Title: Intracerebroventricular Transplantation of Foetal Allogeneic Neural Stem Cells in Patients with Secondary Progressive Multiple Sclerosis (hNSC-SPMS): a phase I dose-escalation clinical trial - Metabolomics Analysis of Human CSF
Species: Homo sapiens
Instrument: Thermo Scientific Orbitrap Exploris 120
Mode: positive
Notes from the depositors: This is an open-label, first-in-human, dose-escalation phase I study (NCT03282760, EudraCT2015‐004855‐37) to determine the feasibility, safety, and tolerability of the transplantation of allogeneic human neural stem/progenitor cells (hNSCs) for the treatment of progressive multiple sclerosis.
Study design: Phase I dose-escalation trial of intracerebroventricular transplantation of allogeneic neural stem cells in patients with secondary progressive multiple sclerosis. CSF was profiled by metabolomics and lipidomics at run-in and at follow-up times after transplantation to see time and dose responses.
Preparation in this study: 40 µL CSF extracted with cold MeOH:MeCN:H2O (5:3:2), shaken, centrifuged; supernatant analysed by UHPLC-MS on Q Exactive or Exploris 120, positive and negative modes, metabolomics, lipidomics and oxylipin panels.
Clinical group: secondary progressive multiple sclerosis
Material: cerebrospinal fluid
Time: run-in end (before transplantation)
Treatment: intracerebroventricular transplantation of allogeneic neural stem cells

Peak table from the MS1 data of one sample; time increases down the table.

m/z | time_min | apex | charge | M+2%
745.154 | 3.05 | 3.2e5 | - | -
711.128 | 3.05 | 2.1e5 | 1 | 42
764.160 | 3.05 | 1.6e5 | 1 | 50
845.113 | 3.05 | 1.5e5 | 1 | 54
706.173 | 3.05 | 1.1e5 | - | -
727.144 | 3.05 | 1.1e5 | 1 | 47
573.147 | 3.05 | 7.2e4 | - | -
762.181 | 3.05 | 6.7e4 | - | -
799.162 | 3.06 | 7.0e5 | 1 | 58
794.207 | 3.06 | 4.0e5 | 1 | 58
747.153 | 3.06 | 1.3e5 | 1 | 22
842.156 | 3.06 | 9.2e4 | - | -
796.622 | 3.06 | 5.8e4 | - | -
769.115 | 3.06 | 5.3e4 | - | -
644.190 | 3.06 | 8.0e5 | 1 | 33
783.167 | 3.06 | 4.4e5 | 1 | 50
778.212 | 3.06 | 1.9e5 | 1 | 44
796.077 | 3.06 | 1.2e5 | - | -
170.096 | 3.06 | 9.4e4 | - | -
743.175 | 3.06 | 7.7e4 | 1 | 44
836.124 | 3.06 | 5.9e4 | 1 | -
672.222 | 3.06 | 5.6e4 | - | -
653.125 | 3.06 | 5.1e4 | - | -
835.124 | 3.06 | 5.1e4 | - | -
770.115 | 3.06 | 4.8e4 | - | -
103.956 | 3.06 | 4.7e5 | - | -
124.087 | 3.07 | 3.2e5 | - | -
540.890 | 3.08 | 1.2e5 | - | -
87.092 | 3.08 | 7.0e4 | - | -
619.099 | 3.08 | 5.7e5 | 1 | 32
614.143 | 3.08 | 2.7e5 | 1 | 38
695.097 | 3.08 | 1.5e5 | 1 | 29
501.376 | 3.08 | 9.0e4 | - | -
579.106 | 3.08 | 7.6e4 | - | -
184.986 | 3.08 | 7.2e4 | - | -
690.142 | 3.08 | 5.2e4 | 1 | 41
171.149 | 3.09 | 7.9e4 | - | -
431.917 | 3.09 | 5.9e4 | - | -
387.133 | 3.10 | 2.9e5 | 1 | 19
808.077 | 3.10 | 1.2e5 | 1 | -
369.122 | 3.10 | 1.0e5 | - | -
575.106 | 3.10 | 5.4e4 | - | -
457.350 | 3.10 | 1.7e5 | 1 | -
209.153 | 3.10 | 1.6e5 | - | -
228.196 | 3.11 | 5.6e5 | 1 | -
376.319 | 3.11 | 2.0e5 | 1 | -
244.191 | 3.11 | 1.7e5 | - | -
515.102 | 3.11 | 1.6e5 | 1 | 37
237.080 | 3.11 | 1.2e5 | - | -
198.185 | 3.11 | 1.1e5 | - | -
597.117 | 3.11 | 1.1e5 | 1 | 33
191.143 | 3.11 | 9.1e4 | - | -
173.132 | 3.11 | 8.5e4 | - | -
522.205 | 3.11 | 6.5e4 | - | -
449.114 | 3.11 | 6.4e4 | - | -
771.576 | 3.11 | 4.7e4 | - | -
845.113 | 3.11 | 4.8e5 | 1 | 68
840.158 | 3.11 | 3.4e5 | 1 | 65
209.154 | 3.11 | 2.0e5 | - | -
503.122 | 3.11 | 1.8e5 | - | -
208.170 | 3.11 | 1.5e5 | - | -
498.167 | 3.11 | 1.0e5 | - | -
250.178 | 3.11 | 9.9e4 | - | -
567.116 | 3.11 | 6.2e4 | - | -
209.177 | 3.11 | 5.9e4 | - | -
266.173 | 3.11 | 5.7e4 | - | -
354.337 | 3.11 | 5.5e4 | - | -
429.089 | 3.11 | 2.8e5 | 1 | 24
413.324 | 3.11 | 1.9e5 | - | -
821.589 | 3.11 | 7.6e4 | - | -
110.522 | 3.11 | 4.7e4 | - | -
362.926 | 3.12 | 7.6e5 | - | -
80.050 | 3.12 | 6.4e5 | - | -
103.956 | 3.12 | 4.4e5 | - | -
294.939 | 3.12 | 3.8e5 | - | -
447.100 | 3.12 | 3.6e5 | 1 | 20
174.128 | 3.12 | 1.7e5 | - | -
154.990 | 3.12 | 1.1e5 | - | -
608.877 | 3.12 | 9.2e4 | - | -
783.069 | 3.12 | 8.1e4 | - | -
469.081 | 3.12 | 9.6e4 | - | -
472.902 | 3.12 | 9.6e4 | - | -
552.197 | 3.13 | 2.1e5 | 1 | -
369.298 | 3.13 | 1.6e5 | 1 | -
859.165 | 3.14 | 1.7e5 | 1 | 62
89.507 | 3.14 | 1.5e5 | - | -
854.210 | 3.14 | 8.6e4 | - | -
675.424 | 3.14 | 8.1e4 | 1 | -
857.207 | 3.14 | 7.9e4 | - | -
794.207 | 3.14 | 7.5e4 | - | -
557.153 | 3.14 | 6.9e4 | - | -
670.468 | 3.14 | 6.8e4 | - | -
709.149 | 3.15 | 2.5e5 | 1 | 38
799.162 | 3.15 | 1.7e5 | 1 | -
781.188 | 3.15 | 1.5e5 | 1 | 46
776.233 | 3.15 | 9.6e4 | 1 | 51
901.575 | 3.15 | 6.6e4 | - | -
704.193 | 3.15 | 5.2e4 | 1 | -
627.119 | 3.15 | 6.5e4 | 1 | 32
521.204 | 3.16 | 5.7e5 | 1 | 17
83.061 | 3.16 | 1.1e5 | - | -
763.084 | 3.16 | 5.5e4 | 1 | 47
110.522 | 3.16 | 4.6e4 | - | -
408.309 | 3.17 | 7.1e5 | 1 | -
228.196 | 3.17 | 5.8e5 | 1 | -
226.180 | 3.17 | 3.7e5 | 1 | -
244.191 | 3.17 | 3.5e5 | 1 | -
250.178 | 3.17 | 1.1e5 | - | -
208.170 | 3.17 | 6.1e4 | - | -
198.185 | 3.17 | 5.7e4 | - | -
173.132 | 3.17 | 5.0e4 | - | -
614.143 | 3.17 | 2.7e5 | - | -
209.154 | 3.17 | 1.2e5 | - | -
917.153 | 3.17 | 1.0e5 | 1 | 71
597.117 | 3.17 | 1.0e5 | 1 | -
420.885 | 3.18 | 7.9e4 | - | -
571.168 | 3.18 | 2.3e5 | 1 | 24
216.923 | 3.18 | 1.9e5 | - | -
566.889 | 3.18 | 1.8e5 | 1 | -
498.902 | 3.19 | 3.1e5 | - | -
770.851 | 3.19 | 4.8e4 | - | -
430.914 | 3.20 | 6.7e5 | - | -
634.877 | 3.20 | 9.2e4 | - | -
702.864 | 3.20 | 8.9e4 | - | -
352.898 | 3.20 | 7.9e4 | - | -
764.160 | 3.20 | 5.5e4 | 1 | 67
110.522 | 3.20 | 4.9e4 | - | -
110.020 | 3.20 | 5.7e5 | - | -
182.985 | 3.20 | 1.3e5 | - | -
98.512 | 3.20 | 2.3e5 | - | -
135.003 | 3.20 | 1.5e5 | - | -
488.873 | 3.20 | 6.0e4 | - | -
635.073 | 3.21 | 1.0e5 | 1 | 33
663.140 | 3.22 | 1.2e5 | 1 | 34
101.035 | 3.22 | 4.9e4 | - | -
113.071 | 3.22 | 6.6e5 | - | -
124.087 | 3.22 | 4.3e5 | 1 | -
87.092 | 3.22 | 1.7e5 | - | -
140.082 | 3.22 | 1.7e5 | - | -
101.071 | 3.22 | 8.0e4 | - | -
715.154 | 3.22 | 6.1e4 | 1 | 46
842.157 | 3.22 | 5.8e4 | - | -
840.158 | 3.22 | 5.4e4 | - | -
841.157 | 3.22 | 5.0e4 | - | -
83.060 | 3.23 | 4.5e5 | - | -
845.113 | 3.23 | 9.6e4 | 1 | 61
597.117 | 3.23 | 6.7e4 | - | -
794.207 | 3.23 | 6.3e4 | 1 | 58
593.158 | 3.23 | 4.0e5 | 1 | 28
670.243 | 3.23 | 3.6e5 | 1 | 24
797.380 | 3.23 | 1.2e5 | 1 | -
521.204 | 3.23 | 1.2e5 | 1 | -
799.162 | 3.23 | 1.1e5 | 1 | 76
860.165 | 3.23 | 9.8e4 | 1 | 33
579.106 | 3.23 | 8.8e4 | 1 | -
85.076 | 3.24 | 6.2e5 | - | -
99.055 | 3.24 | 5.7e5 | - | -
128.118 | 3.24 | 1.7e5 | - | -
123.079 | 3.24 | 1.6e5 | - | -
110.071 | 3.24 | 1.1e5 | - | -
859.165 | 3.24 | 1.1e5 | - | -
917.153 | 3.24 | 9.7e4 | - | -
126.103 | 3.24 | 9.2e4 | - | -
97.076 | 3.24 | 8.9e4 | - | -
111.092 | 3.24 | 8.3e4 | - | -
248.148 | 3.24 | 8.3e4 | - | -
112.087 | 3.24 | 6.9e4 | - | -
122.071 | 3.24 | 6.4e4 | - | -
936.164 | 3.24 | 5.8e4 | 1 | -
153.113 | 3.24 | 5.5e4 | - | -
95.061 | 3.24 | 5.3e4 | - | -
709.148 | 3.24 | 5.0e4 | 1 | 41
920.153 | 3.24 | 4.7e4 | - | -
935.163 | 3.24 | 5.0e4 | - | -
267.268 | 3.24 | 4.8e4 | - | -
635.130 | 3.25 | 6.0e5 | 1 | 35
630.175 | 3.25 | 5.0e5 | 1 | 35
703.117 | 3.25 | 2.6e5 | 1 | 31
657.113 | 3.25 | 1.4e5 | 1 | 38
639.101 | 3.25 | 1.3e5 | 1 | -
163.098 | 3.25 | 9.2e4 | - | -
479.371 | 3.25 | 7.9e4 | - | -
725.099 | 3.25 | 6.8e4 | 1 | -
931.203 | 3.25 | 5.3e4 | 1 | 97
107.061 | 3.25 | 4.8e4 | - | -
763.084 | 3.25 | 3.8e5 | 1 | 38
717.078 | 3.25 | 9.8e4 | 1 | 35
778.212 | 3.25 | 9.2e4 | 1 | 43
785.066 | 3.25 | 8.1e4 | 1 | 36
664.286 | 3.26 | 3.5e5 | 1 | 28
595.138 | 3.26 | 3.0e5 | - | -
784.168 | 3.26 | 2.1e5 | - | -
655.104 | 3.26 | 1.4e5 | 1 | -
669.242 | 3.26 | 6.0e5 | - | -
103.956 | 3.26 | 2.6e5 | - | -
114.074 | 3.26 | 2.3e5 | - | -
702.214 | 3.27 | 7.5e5 | 1 | 44
708.170 | 3.27 | 2.6e5 | 1 | 29
667.177 | 3.27 | 2.2e5 | 1 | -
775.157 | 3.27 | 2.0e5 | 1 | 36
852.230 | 3.27 | 5.6e4 | 1 | -
729.152 | 3.27 | 4.7e4 | - | -
103.955 | 3.28 | 2.7e5 | - | -
912.198 | 3.28 | 2.2e5 | 1 | 75
743.175 | 3.28 | 6.4e4 | 1 | 59
845.113 | 3.28 | 1.0e5 | 1 | -
213.142 | 3.28 | 8.1e4 | - | -
842.157 | 3.28 | 4.8e4 | - | -
308.026 | 3.29 | 6.2e5 | - | -
617.119 | 3.29 | 6.1e5 | - | -
704.137 | 3.29 | 5.8e5 | - | -
621.096 | 3.29 | 4.7e5 | 1 | -
770.126 | 3.29 | 3.3e5 | 1 | -
322.078 | 3.29 | 2.8e5 | - | -
281.052 | 3.29 | 2.7e5 | - | -
430.089 | 3.29 | 2.1e5 | - | -
300.061 | 3.29 | 1.6e5 | - | -
157.666 | 3.29 | 1.3e5 | - | -
806.568 | 3.30 | 7.3e5 | - | -
578.127 | 3.30 | 6.0e5 | - | -
579.123 | 3.30 | 5.0e5 | - | -
299.062 | 3.30 | 4.9e5 | - | -
640.144 | 3.30 | 4.1e5 | - | -
149.045 | 3.30 | 3.4e5 | - | -
691.110 | 3.30 | 1.9e5 | - | -
190.071 | 3.30 | 2.3e5 | - | -
382.044 | 3.30 | 1.7e5 | - | -
264.090 | 3.31 | 4.4e5 | - | -
449.114 | 3.31 | 1.6e5 | - | -
73.046 | 3.31 | 1.5e5 | - | -
816.588 | 3.31 | 1.2e5 | - | -
217.105 | 3.31 | 8.9e4 | - | -
618.127 | 3.31 | 6.6e5 | - | -
620.099 | 3.31 | 6.0e5 | - | -
619.127 | 3.31 | 4.9e5 | 1 | -
769.126 | 3.31 | 4.1e5 | - | -
359.029 | 3.31 | 3.5e5 | - | -
598.153 | 3.31 | 2.7e5 | - | -
243.071 | 3.31 | 2.5e5 | - | -
665.088 | 3.31 | 2.3e5 | - | -
705.135 | 3.31 | 1.8e5 | - | -
226.060 | 3.31 | 1.8e5 | - | -
429.089 | 3.32 | 4.3e5 | - | -
615.164 | 3.32 | 3.4e5 | - | -
167.055 | 3.32 | 3.2e5 | - | -
652.123 | 3.32 | 2.6e5 | - | -
298.082 | 3.32 | 2.5e5 | - | -
242.074 | 3.32 | 2.4e5 | - | -
597.136 | 3.32 | 1.8e5 | - | -
207.032 | 3.32 | 1.8e5 | - | -
249.058 | 3.32 | 1.8e5 | - | -
580.126 | 3.32 | 1.2e5 | - | -
102.128 | 3.32 | 3.0e5 | - | -
519.139 | 3.33 | 8.1e5 | 1 | -
654.211 | 3.33 | 7.2e5 | 1 | -
331.285 | 3.33 | 4.5e5 | - | -
404.236 | 3.33 | 3.2e5 | - | -
464.131 | 3.33 | 2.3e5 | - | -
537.150 | 3.33 | 1.7e5 | - | -
80.050 | 3.33 | 5.3e5 | - | -
702.214 | 3.33 | 2.1e5 | - | -
69.045 | 3.33 | 1.5e5 | - | -
795.574 | 3.33 | 1.5e5 | - | -
691.138 | 3.33 | 1.2e5 | - | -
914.196 | 3.33 | 1.2e5 | - | -
719.205 | 3.33 | 1.1e5 | - | -
627.119 | 3.33 | 1.0e5 | - | -
554.176 | 3.34 | 7.6e5 | 1 | 27
103.956 | 3.34 | 2.4e5 | - | -
130.159 | 3.34 | 1.2e5 | - | -
687.183 | 3.34 | 1.1e5 | - | -
912.198 | 3.34 | 1.0e5 | - | -
480.157 | 3.34 | 9.4e4 | - | -
720.205 | 3.34 | 9.2e4 | - | -
879.168 | 3.34 | 6.8e4 | - | -
688.162 | 3.34 | 5.5e4 | - | -
562.129 | 3.34 | 1.6e5 | - | -
686.183 | 3.34 | 1.3e5 | - | -
105.954 | 3.34 | 1.2e5 | - | -
745.155 | 3.35 | 1.4e5 | - | -
747.152 | 3.35 | 8.6e4 | 1 | -
694.119 | 3.35 | 8.3e4 | - | -
83.060 | 3.36 | 7.9e5 | - | -
87.092 | 3.36 | 1.4e5 | - | -
99.055 | 3.36 | 5.7e5 | - | -
124.087 | 3.36 | 5.1e5 | - | -
113.071 | 3.36 | 4.8e5 | - | -
386.275 | 3.36 | 1.2e5 | 2 | -
780.552 | 3.36 | 9.9e4 | - | -
565.430 | 3.36 | 5.9e4 | 2 | -
107.061 | 3.36 | 5.8e4 | - | -
739.607 | 3.37 | 1.5e5 | 1 | 14
449.285 | 3.37 | 5.8e4 | 1 | -
341.305 | 3.37 | 6.4e5 | 1 | -
140.068 | 3.37 | 1.9e5 | - | -
267.268 | 3.37 | 5.3e4 | - | -
248.148 | 3.38 | 1.4e5 | 2 | -
845.113 | 3.38 | 2.7e5 | 1 | 62
931.203 | 3.38 | 5.0e4 | - | -
223.064 | 3.39 | 5.0e5 | - | -
124.087 | 3.39 | 3.4e5 | - | -
83.060 | 3.39 | 1.9e5 | - | -
105.954 | 3.39 | 1.3e5 | - | -
804.228 | 3.39 | 6.0e4 | - | -
933.202 | 3.39 | 5.8e4 | - | -
932.204 | 3.39 | 5.3e4 | - | -
619.099 | 3.39 | 3.6e5 | 1 | 33
817.194 | 3.39 | 3.3e5 | 1 | 61
614.143 | 3.39 | 2.4e5 | 1 | 39
626.216 | 3.39 | 1.2e5 | 1 | -
805.149 | 3.39 | 1.2e5 | 1 | 40
840.157 | 3.39 | 7.8e4 | 1 | 107
806.244 | 3.39 | 7.0e4 | 1 | -
799.142 | 3.39 | 6.3e4 | 1 | 79
563.126 | 3.39 | 5.3e4 | - | -
145.986 | 3.40 | 6.0e5 | - | -
487.109 | 3.40 | 1.4e5 | - | -
880.264 | 3.40 | 8.5e4 | 1 | 74
100.112 | 3.40 | 6.3e4 | - | -
701.138 | 3.40 | 5.6e4 | 1 | -
650.125 | 3.40 | 5.2e4 | - | -
655.133 | 3.40 | 4.8e4 | - | -
103.956 | 3.40 | 2.8e5 | - | -
631.172 | 3.40 | 4.7e4 | 1 | -
878.247 | 3.41 | 6.5e4 | 1 | -
707.169 | 3.41 | 7.1e5 | 1 | 44
124.087 | 3.41 | 5.1e5 | - | -
702.214 | 3.41 | 4.4e5 | 1 | 45
83.060 | 3.41 | 4.2e5 | - | -
87.092 | 3.41 | 1.9e5 | - | -
559.096 | 3.42 | 8.8e4 | - | -
521.119 | 3.42 | 5.7e4 | - | -
691.398 | 3.42 | 4.8e4 | - | -
675.424 | 3.42 | 5.3e5 | 1 | 11
670.468 | 3.42 | 3.3e5 | 1 | -
554.140 | 3.42 | 5.3e4 | 1 | -
465.127 | 3.43 | 8.4e4 | - | -
161.082 | 3.43 | 5.7e4 | - | -
838.122 | 3.43 | 4.9e4 | - | -
729.140 | 3.43 | 5.0e4 | - | -
113.071 | 3.44 | 4.4e5 | - | -
85.076 | 3.44 | 7.6e5 | - | -
83.060 | 3.44 | 4.9e5 | - | -
124.087 | 3.44 | 4.8e5 | - | -
128.118 | 3.44 | 2.4e5 | - | -
87.092 | 3.44 | 2.0e5 | - | -
163.098 | 3.44 | 1.9e5 | - | -
835.124 | 3.44 | 1.9e5 | 1 | 58
110.071 | 3.44 | 1.7e5 | - | -
111.092 | 3.44 | 1.3e5 | - | -
97.076 | 3.44 | 1.3e5 | - | -
153.113 | 3.44 | 1.3e5 | - | -
101.071 | 3.44 | 1.2e5 | - | -
112.087 | 3.44 | 1.1e5 | - | -
727.144 | 3.44 | 1.0e5 | - | -
165.113 | 3.44 | 7.6e4 | - | -
151.098 | 3.44 | 7.2e4 | - | -
101.035 | 3.44 | 5.7e4 | - | -
167.129 | 3.44 | 4.9e4 | - | -
821.588 | 3.44 | 4.7e4 | - | -
728.144 | 3.45 | 8.0e4 | - | -
80.050 | 3.45 | 6.2e5 | - | -
877.160 | 3.45 | 1.5e5 | 1 | 51
859.130 | 3.45 | 7.1e4 | 1 | -
229.141 | 3.45 | 5.2e4 | - | -
854.174 | 3.46 | 6.0e4 | 1 | 69
693.117 | 3.46 | 2.0e5 | 1 | 40
776.233 | 3.46 | 6.3e4 | - | -
688.162 | 3.47 | 9.1e4 | 1 | 42
85.076 | 3.49 | 6.1e5 | - | -
145.985 | 3.49 | 5.7e5 | - | -
124.087 | 3.49 | 5.5e5 | - | -
83.061 | 3.49 | 4.3e5 | - | -
87.092 | 3.49 | 1.7e5 | - | -
128.118 | 3.49 | 1.4e5 | - | -
110.071 | 3.49 | 1.1e5 | - | -
163.098 | 3.49 | 9.7e4 | - | -
111.092 | 3.49 | 8.3e4 | - | -
101.071 | 3.49 | 8.1e4 | - | -
97.076 | 3.49 | 7.7e4 | - | -
101.035 | 3.49 | 5.1e4 | - | -
153.113 | 3.49 | 4.7e4 | - | -
738.305 | 3.49 | 1.2e5 | 1 | 37
112.087 | 3.50 | 6.3e4 | - | -
110.522 | 3.50 | 4.8e4 | - | -
743.261 | 3.50 | 2.6e5 | 1 | 34
216.923 | 3.51 | 1.6e5 | - | -
524.129 | 3.52 | 8.6e4 | 1 | -
668.178 | 3.52 | 5.5e4 | - | -
935.221 | 3.52 | 1.4e5 | - | -
723.164 | 3.52 | 1.3e5 | - | -
946.201 | 3.52 | 1.3e5 | - | -
796.582 | 3.52 | 8.0e4 | 2 | -
718.209 | 3.52 | 7.8e4 | - | -
950.286 | 3.52 | 6.6e4 | - | -
954.302 | 3.52 | 5.3e4 | 1 | -
105.043 | 3.52 | 4.7e4 | - | -
103.955 | 3.53 | 3.4e5 | - | -
703.455 | 3.53 | 2.3e5 | 1 | 13
889.233 | 3.53 | 1.9e5 | - | -
